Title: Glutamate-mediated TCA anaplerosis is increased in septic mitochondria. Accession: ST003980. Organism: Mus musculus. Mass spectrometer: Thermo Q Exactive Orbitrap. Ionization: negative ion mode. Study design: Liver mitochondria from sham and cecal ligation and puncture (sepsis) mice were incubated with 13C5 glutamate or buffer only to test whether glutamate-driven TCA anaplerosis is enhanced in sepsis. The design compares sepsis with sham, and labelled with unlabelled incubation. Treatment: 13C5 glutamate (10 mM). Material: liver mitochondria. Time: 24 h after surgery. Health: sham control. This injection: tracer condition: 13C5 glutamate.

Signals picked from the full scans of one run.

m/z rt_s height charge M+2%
305.083 1558 3.1e5 1 -
303.194 1558 2.1e5 - -
224.024 1558 2.0e5 - -
404.257 1559 2.6e5 - -
371.256 1560 2.5e5 1 -
322.165 1562 2.2e6 1 -
404.168 1562 7.0e5 1 -
170.119 1562 1.4e6 - -
314.198 1562 5.5e5 1 -
210.158 1562 2.0e5 - -
209.155 1563 1.3e6 1 -
253.145 1563 1.2e6 1 -
188.112 1563 3.6e5 - -
236.079 1563 2.5e5 - -
335.149 1563 2.1e5 - -
257.188 1564 2.7e5 - -
263.013 1565 6.1e5 - -
169.049 1566 7.6e5 - -
427.356 1566 3.4e5 1 -
214.182 1566 2.5e6 - -
279.161 1566 2.8e5 1 -
242.110 1566 2.7e5 - -
367.334 1566 2.4e5 1 -
427.020 1566 2.2e5 - -
321.129 1567 1.7e6 1 4
514.286 1568 3.8e6 1 4
226.146 1568 2.5e6 - -
329.250 1568 6.3e5 - -
142.021 1569 9.6e5 - -
342.302 1569 3.4e5 1 -
286.203 1570 1.3e6 1 -
318.230 1570 7.5e5 1 -
226.182 1571 3.6e6 1 -
294.185 1571 4.0e5 1 15
319.217 1571 2.8e5 - -
359.256 1571 2.5e5 - -
339.230 1572 3.7e5 1 -
343.261 1573 1.6e6 1 -
283.240 1573 8.5e5 1 -
286.167 1573 2.4e5 - -
187.135 1574 3.2e5 - -
298.276 1574 2.6e5 1 -
230.177 1574 3.0e6 1 -
208.135 1574 5.2e5 1 -
498.291 1575 1.9e5 1 -
145.087 1576 2.7e6 1 -
252.074 1576 3.9e5 - -
298.203 1576 4.5e6 1 -
380.207 1576 7.6e5 1 -
183.140 1577 1.3e6 1 -
213.150 1577 6.0e5 1 -
227.130 1578 4.0e6 1 -
243.125 1578 2.1e5 - -
102.056 1579 2.3e5 - -
281.144 1579 2.4e5 - -
241.050 1580 3.9e5 - -
315.182 1580 3.6e5 1 -
363.230 1580 2.0e5 - -
225.112 1582 5.9e5 1 -
143.108 1583 3.0e6 1 -
282.208 1583 9.4e5 1 -
223.021 1584 2.6e6 - -
329.250 1584 8.0e5 - -
345.017 1584 6.2e5 - -
371.256 1585 5.0e5 1 -
195.140 1585 2.9e5 - -
297.048 1586 4.7e5 - -
251.214 1586 2.1e5 - -
215.166 1586 3.7e5 1 -
279.209 1587 1.4e6 1 -
223.182 1587 7.1e5 1 -
192.140 1587 2.8e5 1 -
242.177 1587 1.5e6 1 -
337.287 1587 2.9e5 1 -
186.151 1587 2.5e5 - -
214.146 1587 1.9e5 - -
445.188 1588 6.2e5 1 -
359.256 1589 1.9e5 - -
281.224 1590 3.1e6 1 -
243.172 1590 2.5e5 - -
222.187 1590 2.4e5 - -
301.112 1590 2.1e5 - -
223.029 1591 4.2e6 1 9
239.061 1592 3.2e6 1 10
296.188 1592 9.0e5 1 -
224.029 1592 6.5e5 - -
128.108 1592 4.9e5 - -
240.060 1592 4.7e5 - -
252.198 1592 2.4e5 - -
228.161 1593 2.3e6 1 -
310.203 1594 6.1e5 1 -
415.319 1594 3.1e5 1 -
334.251 1595 7.5e5 1 -
316.214 1596 2.2e5 - -
229.145 1597 2.5e5 1 -
342.266 1598 8.0e5 1 -
243.161 1598 2.1e6 1 -
265.143 1599 4.7e5 1 -
225.150 1599 2.0e5 - -
462.210 1600 5.8e5 1 -
